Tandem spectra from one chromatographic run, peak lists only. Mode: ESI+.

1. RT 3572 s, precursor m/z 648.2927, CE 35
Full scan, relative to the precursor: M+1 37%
mz[258.276]=1  mz[263.168]=4  mz[275.230]=4  mz[291.230]=2  mz[317.202]=5  mz[360.193]=1  mz[373.131]=7  mz[374.220]=1  mz[388.331]=3  mz[399.269]=2  mz[415.810]=1  mz[421.315]=1  mz[444.161]=6  mz[445.130]=2  mz[501.345]=10  mz[502.341]=4  mz[519.273]=100  mz[520.267]=26  mz[548.376]=4  mz[573.457]=26  mz[574.378]=7  mz[605.370]=1  mz[630.373]=9  mz[631.408]=5

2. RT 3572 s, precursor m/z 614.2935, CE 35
mz[435.405]=2  mz[467.372]=3  mz[485.265]=2  mz[560.381]=1  mz[564.161]=4  mz[581.365]=4  mz[582.300]=4  mz[595.398]=100  mz[596.363]=52  mz[597.380]=2

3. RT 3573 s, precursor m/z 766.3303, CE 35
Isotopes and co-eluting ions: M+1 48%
mz[258.284]=2  mz[272.925]=2  mz[276.038]=6  mz[298.213]=2  mz[310.179]=2  mz[316.387]=3  mz[318.270]=2  mz[326.155]=2  mz[327.183]=7  mz[343.313]=2  mz[344.426]=4  mz[345.305]=18  mz[361.229]=2  mz[362.178]=5  mz[379.227]=8  mz[404.298]=9  mz[411.362]=3  mz[455.347]=4  mz[473.391]=20  mz[474.296]=13  mz[491.376]=11  mz[508.280]=3  mz[558.584]=2  mz[574.450]=2  mz[584.358]=3  mz[601.359]=72  mz[602.490]=9  mz[619.354]=77  mz[620.581]=2  mz[636.650]=2  mz[637.392]=15  mz[686.326]=3  mz[704.484]=11  mz[730.384]=7  mz[731.405]=3  mz[748.353]=100

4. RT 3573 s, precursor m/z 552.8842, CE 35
mz[275.284]=1  mz[339.280]=2  mz[372.331]=100  mz[373.305]=52  mz[374.328]=66  mz[375.344]=6  mz[388.434]=10  mz[405.321]=2  mz[414.397]=1  mz[470.094]=1  mz[477.271]=4  mz[478.724]=4  mz[479.462]=1  mz[487.919]=5  mz[488.821]=2  mz[495.419]=3  mz[505.973]=1  mz[515.390]=1  mz[520.508]=2  mz[523.945]=1  mz[534.373]=11  mz[535.451]=3  mz[543.401]=6

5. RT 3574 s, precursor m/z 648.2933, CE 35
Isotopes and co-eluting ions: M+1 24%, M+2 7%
mz[258.140]=1  mz[259.153]=1  mz[263.074]=3  mz[275.251]=2  mz[291.114]=2  mz[317.166]=5  mz[318.193]=2  mz[360.198]=1  mz[373.197]=6  mz[374.181]=1  mz[388.237]=4  mz[399.204]=3  mz[421.287]=2  mz[444.127]=5  mz[445.132]=2  mz[473.341]=2  mz[501.339]=12  mz[502.407]=4  mz[519.282]=100  mz[520.382]=26  mz[548.328]=3  mz[549.298]=1  mz[573.337]=21  mz[574.336]=6  mz[612.800]=1  mz[630.345]=11  mz[631.332]=5

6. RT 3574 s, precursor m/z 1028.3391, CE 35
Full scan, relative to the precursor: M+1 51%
mz[326.076]=3  mz[334.201]=4  mz[344.091]=2  mz[402.971]=2  mz[404.385]=1  mz[409.133]=5  mz[429.507]=1  mz[473.362]=2  mz[478.333]=2  mz[514.351]=2  mz[532.350]=3  mz[538.365]=9  mz[574.343]=2  mz[580.566]=1  mz[589.156]=3  mz[607.321]=31  mz[641.275]=8  mz[677.804]=2  mz[679.239]=2  mz[734.599]=3  mz[736.431]=7  mz[770.243]=3  mz[788.342]=4  mz[818.322]=2  mz[824.417]=3  mz[831.301]=3  mz[835.619]=2  mz[845.186]=3  mz[863.497]=58  mz[881.351]=66  mz[899.514]=25  mz[938.225]=2  mz[948.771]=2  mz[964.459]=2  mz[966.514]=6  mz[1010.482]=100

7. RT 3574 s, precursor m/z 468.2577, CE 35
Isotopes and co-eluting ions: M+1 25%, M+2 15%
mz[161.046]=1  mz[189.188]=1  mz[207.207]=1  mz[217.172]=8  mz[235.027]=1  mz[277.307]=1  mz[290.103]=13  mz[290.967]=1  mz[300.292]=11  mz[310.170]=1  mz[318.144]=23  mz[339.246]=1  mz[353.236]=5  mz[366.678]=2  mz[367.292]=13  mz[403.964]=1  mz[415.381]=1  mz[421.414]=1  mz[423.479]=1  mz[424.454]=1  mz[426.650]=2  mz[427.408]=2  mz[431.200]=1  mz[432.360]=3  mz[435.406]=3  mz[436.314]=3  mz[450.218]=100  mz[451.325]=2  mz[458.824]=4

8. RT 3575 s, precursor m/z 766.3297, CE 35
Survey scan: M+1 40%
mz[258.282]=2  mz[275.722]=3  mz[276.336]=5  mz[298.360]=3  mz[310.252]=4  mz[316.161]=5  mz[318.368]=3  mz[326.403]=4  mz[327.275]=6  mz[328.077]=4  mz[343.731]=3  mz[345.207]=23  mz[361.198]=3  mz[362.229]=8  mz[379.255]=8  mz[404.313]=5  mz[455.350]=6  mz[473.303]=21  mz[474.305]=26  mz[491.361]=12  mz[508.437]=3  mz[558.416]=2  mz[573.239]=3  mz[583.441]=3  mz[584.269]=4  mz[601.339]=90  mz[602.377]=10  mz[619.335]=100  mz[637.217]=22  mz[686.308]=4  mz[702.589]=2  mz[704.496]=14  mz[730.573]=8  mz[731.512]=3  mz[748.364]=100  mz[748.993]=2

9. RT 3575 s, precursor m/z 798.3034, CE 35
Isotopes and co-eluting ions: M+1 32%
mz[274.160]=2  mz[302.107]=1  mz[343.121]=2  mz[377.215]=4  mz[453.214]=4  mz[506.352]=3  mz[508.401]=1  mz[548.386]=4  mz[564.536]=1  mz[566.217]=3  mz[575.594]=3  mz[576.310]=15  mz[577.330]=1  mz[592.747]=4  mz[593.478]=8  mz[594.429]=18  mz[623.452]=4  mz[632.828]=2  mz[633.551]=1  mz[634.512]=2  mz[649.312]=2  mz[650.567]=15  mz[651.333]=79  mz[652.059]=2  mz[668.227]=20  mz[669.338]=100  mz[687.566]=1  mz[705.351]=9  mz[722.089]=3  mz[723.310]=17  mz[736.567]=3  mz[753.221]=2  mz[754.140]=2  mz[762.358]=3  mz[779.345]=7  mz[780.350]=73

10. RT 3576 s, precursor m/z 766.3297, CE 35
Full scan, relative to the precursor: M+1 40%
mz[276.267]=10  mz[310.257]=4  mz[317.338]=5  mz[326.284]=5  mz[327.098]=11  mz[328.245]=7  mz[345.268]=30  mz[346.190]=9  mz[362.242]=6  mz[363.370]=5  mz[379.239]=7  mz[404.237]=7  mz[405.307]=4  mz[445.243]=8  mz[446.379]=4  mz[456.461]=5  mz[473.346]=10  mz[474.366]=29  mz[475.313]=7  mz[491.332]=10  mz[492.486]=7  mz[508.228]=5  mz[601.366]=56  mz[602.405]=65  mz[603.320]=7  mz[619.371]=65  mz[620.413]=63  mz[637.340]=21  mz[638.244]=12  mz[676.619]=4  mz[704.596]=12  mz[705.533]=7  mz[730.630]=4  mz[731.473]=8  mz[748.430]=72  mz[749.444]=100

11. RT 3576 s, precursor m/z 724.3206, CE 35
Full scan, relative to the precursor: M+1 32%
mz[308.352]=11  mz[318.143]=14  mz[375.163]=10  mz[389.683]=21  mz[390.429]=6  mz[403.135]=7  mz[417.304]=89  mz[419.410]=9  mz[449.266]=21  mz[450.400]=7  mz[461.241]=8  mz[467.396]=11  mz[468.320]=11  mz[492.287]=8  mz[511.330]=9  mz[525.832]=7  mz[530.401]=12  mz[546.993]=19  mz[560.459]=10  mz[566.328]=42  mz[577.138]=20  mz[581.762]=6  mz[585.600]=8  mz[594.657]=22  mz[595.302]=52  mz[605.272]=14  mz[648.086]=7  mz[649.412]=27  mz[664.403]=18  mz[678.353]=11  mz[679.413]=15  mz[680.453]=21  mz[688.495]=22  mz[696.289]=35  mz[705.414]=33  mz[706.368]=100

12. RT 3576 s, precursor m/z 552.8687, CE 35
mz[179.123]=1  mz[353.268]=2  mz[357.411]=1  mz[371.367]=3  mz[372.336]=100  mz[373.300]=58  mz[374.294]=72  mz[375.427]=8  mz[388.378]=32  mz[389.302]=8  mz[405.444]=4  mz[406.317]=3  mz[412.299]=2  mz[423.266]=2  mz[424.085]=2  mz[449.195]=1  mz[450.671]=3  mz[459.391]=1  mz[469.820]=3  mz[477.498]=3  mz[478.932]=12  mz[479.839]=5  mz[487.855]=9  mz[493.503]=2  mz[495.389]=2  mz[505.977]=3  mz[507.448]=2  mz[512.340]=1  mz[514.684]=1  mz[515.513]=2  mz[516.356]=2  mz[520.455]=3  mz[534.372]=14  mz[535.398]=7  mz[536.393]=2  mz[543.486]=13

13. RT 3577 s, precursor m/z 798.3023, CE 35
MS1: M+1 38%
mz[259.269]=2  mz[274.160]=2  mz[275.193]=2  mz[305.272]=2  mz[343.182]=1  mz[377.284]=3  mz[453.275]=7  mz[472.261]=2  mz[489.369]=2  mz[491.297]=2  mz[506.403]=3  mz[525.399]=2  mz[548.478]=3  mz[559.340]=2  mz[566.399]=2  mz[576.280]=16  mz[582.334]=3  mz[592.446]=3  mz[593.238]=6  mz[594.288]=18  mz[633.411]=2  mz[636.496]=2  mz[649.541]=2  mz[650.592]=12  mz[651.404]=72  mz[660.078]=2  mz[667.642]=6  mz[668.568]=26  mz[669.361]=100  mz[705.380]=6  mz[722.428]=4  mz[723.461]=13  mz[754.445]=3  mz[762.173]=5  mz[779.770]=10  mz[780.400]=65

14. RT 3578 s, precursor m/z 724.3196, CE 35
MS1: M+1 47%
mz[277.200]=12  mz[318.236]=14  mz[408.252]=7  mz[417.386]=100  mz[444.456]=7  mz[448.291]=9  mz[451.291]=10  mz[467.335]=7  mz[532.704]=9  mz[533.635]=6  mz[540.311]=7  mz[547.653]=15  mz[566.385]=37  mz[575.612]=12  mz[594.386]=24  mz[595.211]=61  mz[595.826]=11  mz[596.992]=8  mz[606.058]=8  mz[648.680]=33  mz[652.214]=10  mz[653.257]=10  mz[663.028]=11  mz[664.086]=24  mz[665.623]=7  mz[678.348]=9  mz[680.173]=20  mz[685.445]=9  mz[688.265]=21  mz[688.869]=7  mz[689.668]=7  mz[691.044]=9  mz[694.715]=7  mz[695.494]=9  mz[705.203]=26  mz[706.527]=71

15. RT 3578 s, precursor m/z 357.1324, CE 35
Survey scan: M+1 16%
mz[215.180]=1  mz[289.227]=2  mz[306.743]=2  mz[307.384]=3  mz[309.277]=3  mz[321.155]=73  mz[327.153]=19  mz[339.046]=100  mz[339.813]=1

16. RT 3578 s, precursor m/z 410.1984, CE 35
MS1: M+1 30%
mz[139.012]=5  mz[153.146]=14  mz[165.037]=9  mz[166.067]=6  mz[177.043]=5  mz[177.997]=6  mz[180.108]=5  mz[184.028]=9  mz[193.116]=7  mz[195.214]=5  mz[197.969]=5  mz[207.089]=5  mz[209.002]=6  mz[216.115]=6  mz[220.144]=6  mz[221.128]=5  mz[222.138]=4  mz[225.939]=10  mz[230.148]=18  mz[248.145]=15  mz[250.228]=23  mz[263.080]=4  mz[266.286]=8  mz[289.358]=8  mz[291.183]=11  mz[294.264]=7  mz[304.216]=5  mz[332.289]=10  mz[350.248]=15  mz[364.188]=5  mz[366.398]=7  mz[378.351]=14  mz[382.315]=100  mz[391.281]=29  mz[392.363]=19  mz[400.845]=6

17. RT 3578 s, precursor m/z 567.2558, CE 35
mz[179.035]=5  mz[199.118]=3  mz[241.277]=2  mz[259.323]=2  mz[261.187]=12  mz[271.154]=3  mz[272.186]=4  mz[273.064]=4  mz[274.084]=21  mz[275.214]=5  mz[291.198]=2  mz[293.346]=4  mz[305.183]=2  mz[308.171]=4  mz[334.206]=3  mz[388.276]=6  mz[389.353]=2  mz[401.211]=11  mz[402.272]=4  mz[419.276]=100  mz[420.327]=42  mz[430.098]=4  mz[434.274]=2  mz[437.104]=28  mz[438.246]=8  mz[473.192]=6  mz[474.358]=3  mz[476.668]=2  mz[491.205]=11  mz[492.242]=6  mz[503.034]=2  mz[504.455]=4  mz[505.240]=15  mz[531.248]=2  mz[548.277]=53  mz[549.267]=53

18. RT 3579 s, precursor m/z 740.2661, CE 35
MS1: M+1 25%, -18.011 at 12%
mz[308.201]=3  mz[318.184]=5  mz[341.197]=3  mz[383.284]=2  mz[397.324]=2  mz[415.272]=4  mz[418.097]=4  mz[421.282]=4  mz[433.347]=21  mz[435.403]=2  mz[441.321]=2  mz[447.373]=3  mz[467.305]=2  mz[490.321]=7  mz[495.514]=3  mz[508.215]=5  mz[554.192]=5  mz[564.271]=4  mz[565.397]=4  mz[566.305]=3  mz[570.310]=2  mz[574.320]=5  mz[575.311]=7  mz[576.303]=2  mz[592.300]=27  mz[593.412]=100  mz[611.266]=76  mz[647.406]=11  mz[664.826]=2  mz[665.477]=24  mz[703.450]=2  mz[704.372]=8  mz[721.558]=10  mz[722.301]=95  mz[726.955]=2  mz[730.750]=3

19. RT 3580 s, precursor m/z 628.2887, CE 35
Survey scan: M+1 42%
mz[435.186]=1  mz[467.304]=4  mz[481.374]=2  mz[498.159]=1  mz[499.309]=3  mz[549.343]=1  mz[552.500]=1  mz[553.206]=1  mz[564.012]=2  mz[566.701]=2  mz[578.074]=2  mz[583.128]=1  mz[595.728]=4  mz[596.390]=100  mz[609.439]=7  mz[610.269]=7  mz[618.650]=2

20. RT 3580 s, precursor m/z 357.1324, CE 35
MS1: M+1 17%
mz[261.152]=1  mz[289.162]=3  mz[307.189]=4  mz[309.291]=4  mz[321.161]=86  mz[327.177]=19  mz[339.133]=100  mz[348.795]=1

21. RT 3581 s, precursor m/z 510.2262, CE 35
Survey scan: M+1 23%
mz[145.061]=3  mz[162.040]=1  mz[179.112]=4  mz[274.132]=5  mz[278.245]=2  mz[363.241]=100  mz[381.142]=20  mz[417.349]=2  mz[435.226]=7  mz[436.387]=1  mz[466.342]=1  mz[478.151]=1  mz[491.459]=1  mz[492.343]=5  mz[501.530]=1

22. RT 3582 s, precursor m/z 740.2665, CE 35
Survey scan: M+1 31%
mz[318.138]=7  mz[341.218]=3  mz[403.181]=2  mz[415.363]=4  mz[418.202]=2  mz[419.131]=3  mz[433.341]=20  mz[435.310]=2  mz[437.280]=2  mz[443.169]=2  mz[447.301]=4  mz[489.543]=3  mz[490.217]=6  mz[508.387]=6  mz[526.143]=2  mz[553.825]=2  mz[554.484]=3  mz[562.434]=2  mz[564.315]=2  mz[565.296]=6  mz[566.535]=3  mz[570.178]=2  mz[574.415]=2  mz[575.270]=9  mz[576.374]=2  mz[592.331]=32  mz[593.340]=100  mz[610.233]=8  mz[611.443]=73  mz[647.275]=7  mz[665.403]=22  mz[696.496]=4  mz[704.468]=11  mz[721.754]=24  mz[722.420]=67  mz[723.273]=4

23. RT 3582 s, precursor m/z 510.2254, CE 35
mz[145.048]=4  mz[161.993]=3  mz[179.028]=3  mz[203.047]=2  mz[274.110]=5  mz[278.138]=1  mz[308.144]=2  mz[356.126]=1  mz[363.205]=100  mz[380.438]=2  mz[381.172]=22  mz[435.215]=8  mz[491.113]=1  mz[492.408]=8  mz[500.828]=1

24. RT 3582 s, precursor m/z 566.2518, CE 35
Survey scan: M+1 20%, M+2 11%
mz[178.992]=5  mz[259.187]=5  mz[261.281]=17  mz[271.182]=3  mz[272.219]=5  mz[273.096]=5  mz[274.167]=17  mz[275.091]=4  mz[291.241]=3  mz[293.204]=2  mz[308.278]=5  mz[316.152]=3  mz[334.101]=4  mz[367.324]=3  mz[370.361]=2  mz[388.249]=9  mz[389.435]=5  mz[401.229]=18  mz[402.204]=8  mz[419.285]=100  mz[420.302]=36  mz[421.478]=2  mz[430.167]=3  mz[437.203]=28  mz[438.347]=7  mz[473.235]=8  mz[474.365]=6  mz[491.296]=11  mz[492.280]=5  mz[503.995]=3  mz[505.272]=16  mz[520.613]=3  mz[530.346]=3  mz[548.303]=90  mz[549.227]=63  mz[557.566]=3

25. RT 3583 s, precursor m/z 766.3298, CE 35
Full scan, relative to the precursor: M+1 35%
mz[276.209]=10  mz[299.032]=4  mz[310.236]=8  mz[327.292]=5  mz[328.336]=5  mz[345.302]=26  mz[346.272]=7  mz[379.217]=11  mz[404.346]=8  mz[430.440]=4  mz[456.428]=10  mz[473.315]=8  mz[474.320]=30  mz[475.349]=12  mz[491.245]=17  mz[557.441]=4  mz[601.365]=53  mz[602.350]=57  mz[603.575]=7  mz[619.374]=61  mz[620.368]=62  mz[637.150]=13  mz[638.285]=20  mz[645.175]=4  mz[669.942]=4  mz[686.501]=7  mz[692.059]=8  mz[702.177]=6  mz[704.616]=8  mz[705.489]=11  mz[723.390]=4  mz[731.208]=13  mz[732.462]=5  mz[735.351]=5  mz[748.395]=50  mz[749.442]=100

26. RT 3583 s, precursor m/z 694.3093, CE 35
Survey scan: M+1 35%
mz[215.110]=2  mz[233.107]=1  mz[255.979]=3  mz[273.184]=14  mz[275.156]=2  mz[279.988]=2  mz[307.171]=3  mz[316.292]=5  mz[318.323]=2  mz[337.146]=3  mz[355.180]=4  mz[372.717]=2  mz[383.285]=7  mz[401.294]=4  mz[402.286]=6  mz[404.288]=6  mz[419.285]=3  mz[436.263]=3  mz[473.258]=14  mz[491.299]=5  mz[512.471]=2  mz[529.386]=16  mz[530.356]=2  mz[546.297]=2  mz[547.422]=13  mz[548.493]=2  mz[565.292]=2  mz[619.570]=3  mz[630.329]=2  mz[632.645]=3  mz[644.289]=2  mz[650.585]=4  mz[658.480]=8  mz[675.710]=11  mz[676.463]=100  mz[677.574]=3

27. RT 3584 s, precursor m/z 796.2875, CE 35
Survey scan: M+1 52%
mz[257.070]=2  mz[274.236]=6  mz[291.136]=1  mz[328.211]=1  mz[347.779]=2  mz[375.126]=1  mz[417.653]=4  mz[487.328]=1  mz[489.282]=3  mz[504.165]=3  mz[505.341]=3  mz[521.313]=2  mz[523.336]=3  mz[545.943]=2  mz[546.597]=2  mz[564.427]=9  mz[574.384]=10  mz[575.230]=3  mz[580.259]=2  mz[592.384]=33  mz[603.991]=1  mz[630.707]=2  mz[649.423]=41  mz[650.443]=2  mz[658.235]=3  mz[667.310]=100  mz[677.259]=4  mz[693.510]=7  mz[703.517]=4  mz[721.220]=25  mz[750.409]=2  mz[752.419]=26  mz[760.413]=2  mz[764.486]=2  mz[777.513]=4  mz[778.440]=26

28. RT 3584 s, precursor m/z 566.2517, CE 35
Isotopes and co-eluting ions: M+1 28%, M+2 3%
mz[179.045]=6  mz[184.133]=4  mz[221.133]=3  mz[241.245]=3  mz[259.258]=10  mz[260.255]=2  mz[261.228]=16  mz[271.110]=4  mz[272.171]=4  mz[273.145]=6  mz[274.178]=10  mz[275.181]=5  mz[291.116]=4  mz[308.220]=5  mz[334.197]=5  mz[355.272]=2  mz[388.223]=13  mz[389.294]=4  mz[401.273]=17  mz[402.205]=12  mz[419.315]=100  mz[420.290]=43  mz[430.171]=4  mz[437.172]=25  mz[438.240]=8  mz[463.366]=4  mz[473.355]=7  mz[474.296]=5  mz[491.339]=11  mz[492.544]=4  mz[504.414]=3  mz[505.268]=17  mz[530.358]=4  mz[531.384]=4  mz[548.317]=97  mz[549.280]=79

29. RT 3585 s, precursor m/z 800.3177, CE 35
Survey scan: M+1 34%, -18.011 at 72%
mz[274.057]=1  mz[344.398]=1  mz[377.300]=3  mz[414.213]=1  mz[489.227]=3  mz[492.770]=2  mz[506.244]=1  mz[525.421]=1  mz[543.445]=3  mz[550.442]=1  mz[560.615]=1  mz[577.087]=3  mz[578.457]=4  mz[584.248]=1  mz[592.194]=1  mz[594.227]=4  mz[595.439]=5  mz[596.275]=7  mz[602.542]=1  mz[625.422]=1  mz[651.765]=4  mz[652.413]=11  mz[653.355]=36  mz[669.618]=6  mz[670.447]=18  mz[671.442]=46  mz[680.601]=1  mz[707.339]=5  mz[718.535]=1  mz[724.517]=2  mz[725.345]=3  mz[738.438]=1  mz[764.455]=1  mz[781.854]=32  mz[782.474]=100  mz[791.451]=2

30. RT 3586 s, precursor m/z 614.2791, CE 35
mz[308.184]=1  mz[325.017]=1  mz[353.266]=1  mz[357.216]=1  mz[364.022]=2  mz[435.225]=5  mz[467.373]=39  mz[485.157]=10  mz[539.460]=2  mz[540.650]=1  mz[549.626]=1  mz[564.334]=13  mz[569.272]=1  mz[578.280]=2  mz[581.227]=3  mz[582.325]=7  mz[595.422]=39  mz[596.348]=100  mz[597.200]=2  mz[598.133]=2

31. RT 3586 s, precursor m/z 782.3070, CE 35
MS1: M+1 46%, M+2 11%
mz[361.068]=1  mz[509.364]=1  mz[532.481]=2  mz[550.290]=6  mz[560.330]=15  mz[561.114]=1  mz[578.236]=27  mz[617.284]=1  mz[635.376]=100  mz[636.296]=2  mz[644.409]=1  mz[653.340]=100  mz[689.422]=2  mz[707.431]=25  mz[763.715]=1  mz[764.453]=11  mz[765.938]=1

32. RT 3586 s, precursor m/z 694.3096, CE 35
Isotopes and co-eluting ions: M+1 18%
mz[256.172]=4  mz[272.210]=2  mz[273.123]=10  mz[298.293]=3  mz[307.284]=2  mz[316.200]=6  mz[318.211]=1  mz[355.371]=5  mz[383.105]=4  mz[401.441]=2  mz[402.328]=6  mz[404.318]=5  mz[419.141]=1  mz[426.392]=2  mz[436.283]=3  mz[473.383]=11  mz[491.403]=6  mz[502.515]=2  mz[512.019]=2  mz[529.298]=20  mz[530.288]=3  mz[546.476]=3  mz[547.497]=10  mz[548.308]=1  mz[560.542]=1  mz[564.454]=2  mz[565.295]=2  mz[619.761]=1  mz[631.574]=2  mz[632.520]=6  mz[650.372]=2  mz[658.308]=5  mz[676.292]=100  mz[677.055]=2  mz[677.735]=1  mz[684.734]=2

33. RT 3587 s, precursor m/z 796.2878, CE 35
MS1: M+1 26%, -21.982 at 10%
mz[257.170]=1  mz[268.050]=1  mz[274.167]=2  mz[311.933]=1  mz[328.161]=2  mz[348.049]=1  mz[360.003]=1  mz[428.239]=2  mz[489.366]=1  mz[505.248]=1  mz[521.149]=2  mz[523.334]=4  mz[537.952]=2  mz[546.373]=3  mz[547.555]=2  mz[564.376]=9  mz[574.267]=12  mz[575.172]=5  mz[580.170]=2  mz[589.672]=1  mz[592.225]=30  mz[631.417]=2  mz[641.116]=3  mz[649.447]=41  mz[650.288]=1  mz[655.945]=2  mz[667.298]=100  mz[677.413]=11  mz[693.526]=6  mz[703.577]=2  mz[720.660]=2  mz[721.400]=22  mz[752.408]=38  mz[768.473]=1  mz[777.169]=3  mz[778.400]=26

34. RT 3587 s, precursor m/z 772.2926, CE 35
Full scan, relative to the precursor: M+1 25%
mz[265.209]=7  mz[274.302]=6  mz[293.218]=30  mz[308.242]=4  mz[338.020]=4  mz[446.431]=4  mz[467.522]=4  mz[481.208]=7  mz[490.469]=4  mz[497.330]=4  mz[499.230]=24  mz[540.295]=11  mz[565.577]=6  mz[566.341]=4  mz[575.577]=6  mz[577.353]=4  mz[593.452]=16  mz[607.264]=12  mz[609.827]=4  mz[611.372]=15  mz[624.291]=23  mz[625.398]=70  mz[642.209]=22  mz[643.280]=100  mz[665.221]=5  mz[681.812]=4  mz[691.570]=4  mz[696.711]=7  mz[697.487]=27  mz[718.401]=10  mz[722.358]=11  mz[736.491]=13  mz[739.439]=7  mz[740.351]=37  mz[753.672]=8  mz[754.440]=38

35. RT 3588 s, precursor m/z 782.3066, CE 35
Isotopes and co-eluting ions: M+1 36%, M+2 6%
mz[509.407]=1  mz[532.446]=3  mz[550.424]=5  mz[560.344]=12  mz[578.333]=24  mz[635.384]=100  mz[636.408]=3  mz[653.364]=87  mz[679.522]=1  mz[689.392]=4  mz[707.367]=27  mz[763.879]=2  mz[764.502]=8

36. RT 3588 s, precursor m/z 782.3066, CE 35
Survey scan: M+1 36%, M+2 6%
mz[532.165]=2  mz[533.331]=2  mz[550.308]=4  mz[551.417]=3  mz[560.291]=12  mz[561.326]=13  mz[562.276]=1  mz[578.240]=28  mz[579.393]=20  mz[609.550]=1  mz[617.250]=1  mz[635.377]=100  mz[636.401]=98  mz[637.517]=3  mz[653.379]=98  mz[654.335]=79  mz[662.416]=1  mz[689.505]=4  mz[690.454]=5  mz[707.376]=21  mz[708.357]=27  mz[764.392]=8  mz[765.415]=10

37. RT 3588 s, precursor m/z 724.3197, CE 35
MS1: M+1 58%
mz[333.270]=1  mz[367.305]=3  mz[401.413]=3  mz[419.259]=2  mz[433.300]=1  mz[435.217]=1  mz[459.304]=1  mz[476.418]=2  mz[493.817]=2  mz[516.174]=1  mz[533.927]=1  mz[548.440]=5  mz[562.108]=3  mz[578.227]=1  mz[579.326]=60  mz[596.345]=6  mz[597.487]=16  mz[598.307]=1  mz[633.418]=7  mz[650.636]=2  mz[651.520]=5  mz[663.301]=1  mz[665.830]=1  mz[690.467]=2  mz[708.314]=100

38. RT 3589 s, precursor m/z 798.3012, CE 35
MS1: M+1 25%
mz[274.063]=1  mz[377.248]=2  mz[380.182]=1  mz[488.971]=2  mz[506.322]=1  mz[549.649]=2  mz[550.466]=4  mz[567.113]=2  mz[568.196]=2  mz[577.507]=1  mz[578.492]=3  mz[584.357]=2  mz[595.405]=7  mz[596.362]=10  mz[634.502]=2  mz[651.182]=2  mz[652.323]=11  mz[653.458]=35  mz[669.401]=4  mz[670.491]=22  mz[671.368]=41  mz[707.459]=3  mz[724.301]=4  mz[725.456]=5  mz[756.420]=1  mz[764.204]=4  mz[781.564]=16  mz[782.527]=100

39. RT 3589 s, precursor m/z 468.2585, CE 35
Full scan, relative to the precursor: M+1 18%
mz[143.064]=1  mz[161.117]=3  mz[179.068]=1  mz[217.162]=6  mz[248.281]=1  mz[262.290]=2  mz[272.311]=3  mz[277.239]=19  mz[278.296]=5  mz[290.183]=12  mz[291.172]=2  mz[292.263]=1  mz[300.241]=18  mz[318.123]=21  mz[328.063]=1  mz[336.753]=2  mz[338.405]=4  mz[339.391]=4  mz[353.202]=4  mz[364.260]=2  mz[367.317]=18  mz[394.765]=2  mz[407.400]=1  mz[408.371]=1  mz[422.326]=2  mz[423.396]=1  mz[426.671]=2  mz[431.326]=3  mz[432.364]=1  mz[435.413]=5  mz[436.276]=3  mz[439.213]=3  mz[440.152]=2  mz[450.234]=100  mz[451.320]=2  mz[459.757]=3

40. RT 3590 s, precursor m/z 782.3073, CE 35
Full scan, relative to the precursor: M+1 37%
mz[509.416]=1  mz[532.332]=2  mz[533.414]=1  mz[550.238]=4  mz[551.476]=2  mz[560.321]=12  mz[561.263]=7  mz[578.272]=27  mz[579.308]=11  mz[635.351]=98  mz[636.421]=49  mz[637.402]=1  mz[653.324]=100  mz[654.339]=46  mz[689.293]=3  mz[690.193]=2  mz[707.332]=24  mz[708.447]=10  mz[764.415]=8  mz[765.412]=5

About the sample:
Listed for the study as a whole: Petroselinum crispum, blank sample
MS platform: LTQ-FT (Thermo Fisher Scientific)
This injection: cultivar: Paramount; organism: Petroselinum crispum; tissue: root
Dataset: LC-MS analysis of parsley
Accession: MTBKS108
